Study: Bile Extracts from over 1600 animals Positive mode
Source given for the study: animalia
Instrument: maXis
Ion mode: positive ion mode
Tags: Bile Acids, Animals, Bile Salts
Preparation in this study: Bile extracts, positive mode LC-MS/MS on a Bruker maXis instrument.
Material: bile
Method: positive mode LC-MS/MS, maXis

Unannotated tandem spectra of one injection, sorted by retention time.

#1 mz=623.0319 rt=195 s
major (over 15%): [540.006 / 623.033 / 477.991 / 558.017 / 475.992 / 393.970 / 455.987 / 415.973 / 413.976]
minor (up to 15%): [541.008]

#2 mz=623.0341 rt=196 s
major (over 15%): [540.007 / 623.031 / 477.989 / 558.018 / 393.970 / 475.993 / 455.987 / 413.977]
minor (up to 15%): [415.973 / 541.009]

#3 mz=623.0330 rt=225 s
major (over 15%): [540.006 / 623.031 / 477.987 / 558.016 / 393.971 / 475.995 / 455.989 / 413.974]
minor (up to 15%): [331.955 / 415.971]

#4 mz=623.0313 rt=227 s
major (over 15%): [540.004 / 623.031 / 477.991 / 558.014 / 475.992 / 393.970 / 455.987]
minor (up to 15%): [413.974 / 415.967 / 541.009]

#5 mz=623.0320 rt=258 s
major (over 15%): [540.006 / 623.033 / 477.990 / 558.017 / 475.993 / 393.969 / 455.987]
minor (up to 15%): [413.976 / 415.971 / 541.009]

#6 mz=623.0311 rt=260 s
major (over 15%): [540.007 / 623.031 / 477.987 / 558.017 / 455.987 / 393.968 / 475.993 / 415.973 / 413.977]
minor (up to 15%): [541.014]

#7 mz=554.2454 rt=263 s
major (over 15%): [554.242 / 536.243]
minor (up to 15%): [537.239 / 552.234 / 199.987 / 538.218 / 518.226 / 148.002 / 184.075 / 519.231]

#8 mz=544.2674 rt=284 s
major (over 15%): [544.269]
minor (up to 15%): [526.260 / 542.244 / 520.238 / 518.209 / 538.233 / 518.177 / 541.214 / 493.991 / 157.103]

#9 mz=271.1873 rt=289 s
major (over 15%): [256.261 / 106.083 / 195.132 / 230.250 / 193.157 / 102.092 / 256.214 / 208.055]
minor (up to 15%): [258.044 / 107.088]

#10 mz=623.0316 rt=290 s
major (over 15%): [540.005 / 623.031 / 477.989 / 558.018 / 393.968 / 475.992 / 455.986 / 415.970]
minor (up to 15%): [413.979 / 331.951]

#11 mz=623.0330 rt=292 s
major (over 15%): [540.007 / 623.034 / 477.989 / 558.017 / 393.969 / 475.995 / 455.988 / 415.973 / 413.978]
minor (up to 15%): [331.953]

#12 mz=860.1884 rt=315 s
major (over 15%): [239.164 / 644.015]
minor (up to 15%): [241.064 / 239.111 / 645.003 / 240.166 / 490.999 / 237.100 / 240.143 / 509.243]

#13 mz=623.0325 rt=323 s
major (over 15%): [540.006 / 623.033 / 477.988 / 558.017 / 393.971 / 455.987 / 475.993 / 413.975]
minor (up to 15%): [541.010 / 331.954]

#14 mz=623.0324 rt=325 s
major (over 15%): [540.005 / 623.032 / 477.989 / 558.016 / 393.971 / 475.994 / 455.986 / 413.976]
minor (up to 15%): [415.971 / 541.005]

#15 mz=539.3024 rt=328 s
major (over 15%): [459.345 / 441.335 / 460.350 / 184.072]
minor (up to 15%): [442.321 / 215.184 / 461.343 / 477.344 / 439.294 / 441.249]

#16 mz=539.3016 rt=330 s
major (over 15%): [441.332 / 184.074 / 459.342 / 442.340 / 460.350]
minor (up to 15%): [460.274 / 443.341 / 459.248 / 461.351 / 442.272]

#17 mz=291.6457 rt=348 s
major (over 15%): [184.073 / 216.978 / 104.106 / 228.977 / 149.016 / 240.096]
minor (up to 15%): [185.078 / 246.988 / 124.999 / 167.025]

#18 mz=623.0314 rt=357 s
major (over 15%): [540.008 / 623.035 / 477.990 / 558.016 / 475.993 / 455.985 / 413.980 / 393.969 / 415.970]
minor (up to 15%): [331.951]

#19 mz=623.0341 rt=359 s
major (over 15%): [540.006 / 623.033 / 477.992 / 558.019 / 475.992 / 455.991 / 393.970 / 415.974 / 413.975]
minor (up to 15%): [541.010]

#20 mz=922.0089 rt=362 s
major (over 15%): [922.009]
minor (up to 15%): [544.331 / 104.107 / 485.253 / 545.324 / 544.256 / 504.349 / 677.985 / 789.989 / 662.191]

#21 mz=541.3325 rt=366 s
major (over 15%): [485.261 / 104.105]
minor (up to 15%): [146.982 / 486.258 / 339.293 / 184.070 / 504.344 / 485.127 / 339.235 / 441.237]

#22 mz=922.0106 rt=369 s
major (over 15%): [922.014]
minor (up to 15%): [104.108 / 184.081 / 185.080 / 485.266 / 303.238 / 678.913 / 301.133 / 544.330 / 341.888]

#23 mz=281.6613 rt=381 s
major (over 15%): [149.024 / 184.067 / 240.093]
minor (up to 15%): [125.001 / 235.136 / 150.028 / 216.979 / 167.032 / 181.022 / 112.996]

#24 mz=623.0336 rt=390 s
major (over 15%): [540.006 / 623.031 / 477.987 / 558.016 / 393.970 / 475.993 / 455.987 / 413.974]
minor (up to 15%): [331.953 / 351.962]

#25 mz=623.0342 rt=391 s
major (over 15%): [540.006 / 623.030 / 558.019 / 477.990 / 475.994 / 393.971 / 455.986 / 415.973 / 413.975]
minor (up to 15%): [541.005]

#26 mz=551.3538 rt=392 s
major (over 15%): [551.352 / 184.073]
minor (up to 15%): [104.106 / 199.097 / 465.243 / 188.072 / 155.063 / 215.092 / 341.303 / 532.405]

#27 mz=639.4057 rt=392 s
major (over 15%): [639.410 / 184.074]
minor (up to 15%): [264.276 / 185.071 / 199.071 / 470.165 / 254.178 / 189.131 / 479.199 / 394.958]

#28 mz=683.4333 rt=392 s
major (over 15%): [683.429 / 184.071]
minor (up to 15%): [487.285 / 487.255 / 622.016 / 485.285 / 312.045 / 456.950]

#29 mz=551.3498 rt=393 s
major (over 15%): [184.071 / 551.352 / 104.109]
minor (up to 15%): [185.077 / 212.112 / 171.066 / 228.970 / 235.113 / 198.975 / 489.276]

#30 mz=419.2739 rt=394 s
major (over 15%): [419.273]
minor (up to 15%): [184.066 / 293.139 / 188.047 / 301.154 / 149.129 / 157.062 / 227.174 / 174.877]

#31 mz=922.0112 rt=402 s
major (over 15%): [922.013 / 301.138 / 184.076]
minor (up to 15%): [302.145 / 789.926 / 104.106 / 425.735 / 405.220 / 145.088 / 646.190]

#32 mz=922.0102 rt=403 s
major (over 15%): [922.015 / 301.137]
minor (up to 15%): [184.076 / 184.059 / 789.997 / 342.164 / 302.130 / 448.921 / 297.244 / 677.969]

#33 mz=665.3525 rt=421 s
major (over 15%): [665.349 / 184.074]
minor (up to 15%): [622.036 / 184.052 / 623.986 / 200.948 / 623.019 / 501.150 / 255.175]

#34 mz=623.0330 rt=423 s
major (over 15%): [540.006 / 623.029 / 477.990 / 558.019 / 475.992 / 455.991 / 393.966 / 415.970]
minor (up to 15%): [413.981 / 331.953]

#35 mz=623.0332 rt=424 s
major (over 15%): [540.005 / 623.031 / 477.987 / 393.972 / 475.995 / 455.985 / 558.009 / 413.972 / 415.965 / 331.956]

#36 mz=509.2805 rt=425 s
major (over 15%): [509.275]
minor (up to 15%): [184.072 / 453.213 / 453.176 / 454.207 / 254.246 / 124.973 / 177.021 / 319.185 / 185.082]

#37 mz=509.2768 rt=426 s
major (over 15%): [509.279 / 453.215]
minor (up to 15%): [184.071 / 507.333 / 95.066 / 168.096 / 266.887]

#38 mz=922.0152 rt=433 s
major (over 15%): [922.010]
minor (up to 15%): [301.132 / 644.026 / 373.219 / 373.197 / 302.140 / 287.103 / 226.960 / 727.499 / 184.069]

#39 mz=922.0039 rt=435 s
major (over 15%): [921.998 / 349.214]
minor (up to 15%): [301.137 / 184.080 / 789.988 / 677.972]

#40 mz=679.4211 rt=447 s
major (over 15%): [679.419]
minor (up to 15%): [200.950 / 184.071 / 226.931 / 301.143 / 406.803 / 677.386 / 409.244]

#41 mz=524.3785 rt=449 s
major (over 15%): [184.073 / 104.109 / 341.300]
minor (up to 15%): [185.076 / 258.092 / 125.099 / 98.986 / 522.420]

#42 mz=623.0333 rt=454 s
major (over 15%): [540.005 / 623.032 / 477.989 / 558.014 / 455.986 / 475.994 / 413.975 / 393.969 / 415.972 / 331.954]

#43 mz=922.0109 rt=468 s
major (over 15%): [922.009]
minor (up to 15%): [226.953 / 146.980 / 158.955 / 301.119 / 200.956 / 325.008 / 292.795 / 266.844]

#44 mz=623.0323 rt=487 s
major (over 15%): [540.005 / 623.028 / 477.992 / 558.017 / 475.977 / 393.972 / 455.984 / 413.978 / 351.955 / 331.949]

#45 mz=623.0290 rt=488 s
major (over 15%): [540.004 / 623.033 / 558.019 / 477.991 / 393.969 / 475.988 / 455.986 / 413.976]
minor (up to 15%): [415.971 / 331.957]

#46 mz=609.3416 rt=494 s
major (over 15%): [609.346 / 200.950 / 283.259]
minor (up to 15%): [135.004 / 355.078 / 225.048 / 299.060 / 242.840 / 104.076 / 285.008]

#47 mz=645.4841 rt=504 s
major (over 15%): [645.492]
minor (up to 15%): [216.922 / 176.061 / 200.953 / 135.006 / 309.209 / 158.964 / 271.970 / 643.397 / 328.873]

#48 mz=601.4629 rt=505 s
major (over 15%): [601.470 / 200.951]
minor (up to 15%): [216.928 / 206.887 / 200.915 / 226.947 / 190.922 / 120.964 / 135.005 / 269.204]

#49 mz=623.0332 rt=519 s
major (over 15%): [540.003 / 623.031 / 558.014 / 477.992 / 393.968 / 475.991 / 541.001 / 455.992 / 351.961]
minor (up to 15%): [415.972]

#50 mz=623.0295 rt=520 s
major (over 15%): [540.004 / 623.028 / 558.016 / 477.990 / 393.970 / 475.997 / 455.983 / 331.944 / 415.975 / 413.980]

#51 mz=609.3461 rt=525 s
major (over 15%): [200.951 / 283.266 / 216.914]
minor (up to 15%): [158.957 / 208.882 / 184.896 / 284.259 / 184.072 / 404.909 / 313.233]

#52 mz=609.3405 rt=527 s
major (over 15%): [609.339 / 200.951]
minor (up to 15%): [283.264 / 283.222 / 284.259 / 216.922 / 226.947 / 352.878 / 271.889 / 135.002]

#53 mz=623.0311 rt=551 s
major (over 15%): [540.005 / 623.026 / 477.990 / 216.920 / 226.953 / 558.026 / 413.973 / 475.998 / 393.962 / 158.963]

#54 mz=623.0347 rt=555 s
major (over 15%): [540.005 / 623.033 / 477.982 / 475.993 / 455.989 / 558.017 / 216.919 / 226.952 / 413.979 / 393.977]

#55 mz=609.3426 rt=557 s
major (over 15%): [609.340 / 200.953]
minor (up to 15%): [283.240 / 216.925 / 283.262 / 336.932 / 270.956 / 607.551 / 158.972 / 218.917]

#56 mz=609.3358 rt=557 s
major (over 15%): [609.338 / 200.952 / 283.257 / 216.923]
minor (up to 15%): [158.965 / 226.949 / 135.003 / 607.460 / 218.923 / 223.091]

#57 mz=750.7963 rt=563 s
major (over 15%): [216.924 / 218.922 / 226.954 / 226.920 / 158.967 / 184.073 / 410.859]
minor (up to 15%): [206.896 / 344.863 / 190.917]

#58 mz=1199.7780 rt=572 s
major (over 15%): [1199.780]
minor (up to 15%): [1197.744 / 219.156 / 226.952 / 216.921 / 241.083 / 220.180 / 420.881 / 1197.639 / 780.497]

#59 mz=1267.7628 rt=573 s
major (over 15%): [1199.772 / 1200.792 / 1201.785 / 226.951]
minor (up to 15%): [1202.789 / 1200.587 / 1201.613 / 1066.618 / 1199.626 / 200.961]

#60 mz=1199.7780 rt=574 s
major (over 15%): [1199.776 / 226.952]
minor (up to 15%): [216.919 / 352.892 / 1197.754 / 488.876 / 354.879 / 792.787 / 420.875 / 1006.688]

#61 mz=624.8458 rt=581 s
major (over 15%): [622.031 / 226.949 / 216.924 / 158.962 / 623.035]
minor (up to 15%): [540.014 / 539.976 / 218.920 / 415.967 / 541.009]

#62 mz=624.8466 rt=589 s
major (over 15%): [622.028 / 226.951 / 216.920 / 158.964]
minor (up to 15%): [623.021 / 218.923 / 540.015 / 294.942 / 621.912 / 393.974]

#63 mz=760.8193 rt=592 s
major (over 15%): [226.951 / 216.921 / 184.071 / 101.068 / 352.892 / 158.966 / 218.921]
minor (up to 15%): [102.129 / 420.889 / 294.944]

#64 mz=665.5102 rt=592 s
major (over 15%): [495.263 / 551.322 / 439.202 / 496.268 / 311.287 / 552.329 / 607.392 / 383.138]
minor (up to 15%): [200.951 / 608.377]

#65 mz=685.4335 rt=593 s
major (over 15%): [685.434]
minor (up to 15%): [615.488]

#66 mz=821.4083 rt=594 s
major (over 15%): [685.434 / 686.443 / 226.949]
minor (up to 15%): [687.452 / 216.924 / 158.964 / 685.292 / 157.082 / 686.321 / 218.921]

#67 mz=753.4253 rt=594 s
major (over 15%): [685.440 / 615.496 / 226.954 / 686.445 / 216.924 / 616.501 / 685.336]
minor (up to 15%): [218.915 / 685.304 / 687.459]

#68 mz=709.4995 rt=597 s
major (over 15%): [641.507 / 642.516]
minor (up to 15%): [643.516 / 226.952 / 642.371 / 643.400 / 325.215 / 641.319 / 644.509 / 327.225]

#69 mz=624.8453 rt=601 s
major (over 15%): [622.028 / 226.951 / 623.034 / 216.923 / 540.006 / 158.966]
minor (up to 15%): [621.912 / 477.986 / 558.008 / 475.989]

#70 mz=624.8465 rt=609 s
major (over 15%): [622.022 / 226.951 / 216.921 / 158.962 / 218.917 / 623.032 / 477.996]
minor (up to 15%): [539.994 / 413.980 / 475.993]

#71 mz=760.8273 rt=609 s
major (over 15%): [226.950 / 216.923 / 184.075 / 352.895 / 158.959 / 218.915]
minor (up to 15%): [294.929 / 693.529 / 420.865 / 200.958]

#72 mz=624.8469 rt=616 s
major (over 15%): [622.029 / 216.923 / 158.964 / 226.951 / 623.038 / 540.011]
minor (up to 15%): [218.916 / 621.940 / 477.995 / 331.956]

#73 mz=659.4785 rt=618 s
major (over 15%): [591.490 / 592.493 / 592.454]
minor (up to 15%): [593.490 / 226.938 / 301.206 / 158.962 / 200.945 / 186.997 / 591.361]

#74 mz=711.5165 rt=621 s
major (over 15%): [643.530 / 644.534]
minor (up to 15%): [645.533 / 327.227 / 643.368 / 645.461 / 226.944 / 644.350 / 646.543 / 361.273]

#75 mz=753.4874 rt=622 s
major (over 15%): [617.508 / 618.513 / 158.962 / 135.004]
minor (up to 15%): [618.436 / 619.526 / 226.929 / 617.350 / 157.981 / 216.929]

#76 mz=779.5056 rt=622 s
major (over 15%): [643.529 / 644.532]
minor (up to 15%): [645.536 / 158.964 / 645.501 / 226.947 / 777.521 / 575.503 / 644.331 / 157.087]

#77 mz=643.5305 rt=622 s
major (over 15%): [643.529]
minor (up to 15%): [284.264 / 236.991 / 641.518 / 311.287 / 226.962 / 283.272 / 176.067 / 335.066]

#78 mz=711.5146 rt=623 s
major (over 15%): [643.524 / 644.528]
minor (up to 15%): [645.529 / 327.225 / 644.388 / 645.426 / 646.516 / 643.285 / 643.825 / 216.924]

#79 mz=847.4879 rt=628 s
major (over 15%): [158.963 / 226.952 / 644.518 / 643.515]
minor (up to 15%): [643.459 / 216.919 / 844.641 / 312.041 / 382.053 / 250.994]

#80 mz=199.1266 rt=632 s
major (over 15%): [181.115 / 169.076]
minor (up to 15%): [182.117 / 102.092 / 165.088]

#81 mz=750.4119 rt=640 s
major (over 15%): [709.382 / 711.383 / 710.387 / 712.384]
minor (up to 15%): [712.323 / 226.950 / 709.250 / 711.276 / 750.411 / 216.927]

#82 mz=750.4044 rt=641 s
major (over 15%): [709.382 / 711.377 / 710.391 / 226.954 / 712.376]
minor (up to 15%): [713.376 / 270.982 / 216.921 / 158.966 / 135.004]

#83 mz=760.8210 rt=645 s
major (over 15%): [226.948 / 216.920 / 158.962 / 184.071 / 218.915 / 352.890 / 226.913]
minor (up to 15%): [362.925 / 354.883 / 294.933]

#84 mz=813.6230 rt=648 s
major (over 15%): [813.623 / 211.092 / 226.949 / 531.364 / 270.978]
minor (up to 15%): [158.966 / 200.956 / 810.570 / 809.556 / 135.000]

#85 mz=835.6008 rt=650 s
major (over 15%): [226.950 / 362.923 / 158.962 / 835.610]
minor (up to 15%): [430.898 / 294.934 / 553.347 / 553.296 / 200.947 / 498.907]

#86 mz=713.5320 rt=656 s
major (over 15%): [645.542 / 646.550 / 645.456]
minor (up to 15%): [647.543 / 226.954 / 647.500 / 645.389 / 216.912 / 329.242 / 371.178]

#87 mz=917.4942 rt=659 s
major (over 15%): [226.952 / 158.964]
minor (up to 15%): [853.723 / 294.947 / 362.905 / 226.895 / 227.950 / 270.987 / 430.886 / 430.917]

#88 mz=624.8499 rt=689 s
major (over 15%): [622.021 / 226.949 / 158.963 / 539.995 / 623.021 / 216.922]
minor (up to 15%): [541.007 / 477.988 / 329.946 / 621.905]

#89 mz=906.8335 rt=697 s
major (over 15%): [226.952 / 362.927 / 430.908]
minor (up to 15%): [294.938 / 158.961 / 362.878 / 498.901 / 298.033 / 566.878 / 363.935]

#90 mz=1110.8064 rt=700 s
major (over 15%): [226.950 / 430.910 / 362.928 / 294.936 / 498.898 / 158.966 / 634.889 / 702.871 / 566.900 / 431.922]

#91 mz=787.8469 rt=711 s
major (over 15%): [226.951 / 243.941 / 176.064]
minor (up to 15%): [312.045 / 515.015 / 270.976 / 362.941 / 135.003 / 227.952 / 244.051]

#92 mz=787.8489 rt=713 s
major (over 15%): [226.949 / 362.922 / 158.962 / 226.919 / 243.946 / 312.046]
minor (up to 15%): [176.049 / 270.985 / 176.075 / 135.008]

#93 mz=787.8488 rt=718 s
major (over 15%): [226.950 / 158.964 / 243.934 / 312.040 / 176.066]
minor (up to 15%): [175.032 / 362.922 / 311.008 / 294.931 / 175.954]

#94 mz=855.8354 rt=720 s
major (over 15%): [226.952 / 243.940 / 362.919]
minor (up to 15%): [312.037 / 158.959 / 311.012 / 379.895 / 447.917 / 270.964 / 379.927]

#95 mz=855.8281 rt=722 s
major (over 15%): [226.948 / 312.041 / 176.062 / 243.944]
minor (up to 15%): [362.907 / 294.944 / 311.939 / 430.910 / 518.955 / 134.992]

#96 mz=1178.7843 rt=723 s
major (over 15%): [226.952 / 430.906 / 362.924 / 634.874 / 498.906 / 566.884 / 702.864]
minor (up to 15%): [270.976 / 158.963 / 430.842]

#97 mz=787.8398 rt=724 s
major (over 15%): [226.950 / 158.963 / 243.942]
minor (up to 15%): [312.040 / 135.003 / 294.928 / 313.013 / 176.070 / 184.072 / 200.955]

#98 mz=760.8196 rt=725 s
major (over 15%): [226.950 / 216.922 / 184.072 / 158.965]
minor (up to 15%): [352.893 / 362.927 / 430.899 / 218.917 / 354.889 / 284.915]

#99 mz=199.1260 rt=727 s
major (over 15%): [181.115 / 169.078]
minor (up to 15%): [182.117 / 173.039 / 148.977 / 154.050 / 169.045 / 185.114 / 141.045 / 154.153]

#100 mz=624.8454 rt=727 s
major (over 15%): [622.027 / 226.952 / 158.964 / 216.921 / 623.031 / 540.004]
minor (up to 15%): [218.922 / 200.956 / 621.913 / 393.971]

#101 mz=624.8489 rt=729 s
major (over 15%): [622.031 / 216.923 / 226.948 / 158.965 / 623.030]
minor (up to 15%): [218.918 / 540.003 / 477.987 / 413.971 / 558.012]

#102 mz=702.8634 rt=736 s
major (over 15%): [226.951 / 158.963]
minor (up to 15%): [362.923 / 294.936 / 430.914 / 227.955 / 228.954 / 159.969 / 363.925 / 498.898]

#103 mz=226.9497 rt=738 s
major (over 15%): [162.993 / 164.990]
minor (up to 15%): [172.983 / 162.950 / 186.007 / 114.960 / 163.996 / 121.973 / 210.119 / 172.087]

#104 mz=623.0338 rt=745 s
major (over 15%): [540.005 / 623.032 / 477.986 / 558.020 / 393.969 / 455.988 / 475.988 / 413.976]
minor (up to 15%): [541.009 / 331.954]

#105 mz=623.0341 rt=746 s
major (over 15%): [540.005 / 623.033 / 477.988 / 558.016 / 455.983 / 475.991 / 393.966]
minor (up to 15%): [413.972 / 415.970 / 541.002]

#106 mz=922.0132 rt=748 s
major (over 15%): [922.016]
minor (up to 15%): [301.141 / 302.140 / 677.992 / 288.907 / 194.915]

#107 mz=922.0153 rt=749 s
major (over 15%): [922.012]
minor (up to 15%): [301.137 / 789.986 / 743.585 / 220.922 / 425.712 / 304.904 / 262.851 / 502.864 / 644.019]

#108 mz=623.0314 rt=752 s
major (over 15%): [540.005 / 623.033 / 558.016 / 477.987 / 475.993 / 455.988 / 393.972]
minor (up to 15%): [541.006 / 415.972 / 331.954]

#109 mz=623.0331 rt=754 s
major (over 15%): [540.008 / 623.033 / 477.989 / 558.016 / 393.970 / 475.995 / 455.989 / 413.977 / 541.008 / 331.953]

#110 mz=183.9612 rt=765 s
major (over 15%): [131.974 / 113.964 / 97.968 / 148.972 / 132.958 / 159.972 / 141.950 / 116.970 / 154.958 / 149.969]

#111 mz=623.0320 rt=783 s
major (over 15%): [540.006 / 623.032 / 477.988 / 558.018 / 475.995 / 455.987 / 393.970 / 415.973]
minor (up to 15%): [413.976 / 331.953]

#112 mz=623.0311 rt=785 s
major (over 15%): [540.005 / 623.031 / 477.989 / 558.017 / 393.970 / 475.994 / 455.987 / 413.975 / 415.971]
minor (up to 15%): [541.006]

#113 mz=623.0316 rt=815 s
major (over 15%): [540.006 / 623.032 / 477.988 / 558.018 / 475.994 / 393.969 / 455.988 / 413.977]
minor (up to 15%): [331.954 / 415.972]

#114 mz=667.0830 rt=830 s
major (over 15%): [622.032 / 623.021]
minor (up to 15%): [540.009 / 539.962 / 621.874 / 624.039 / 602.015 / 192.883 / 558.012 / 413.981]

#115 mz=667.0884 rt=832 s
major (over 15%): [622.026]
minor (up to 15%): [623.028 / 540.007 / 558.006 / 477.980 / 455.969 / 332.933 / 533.244 / 622.960]
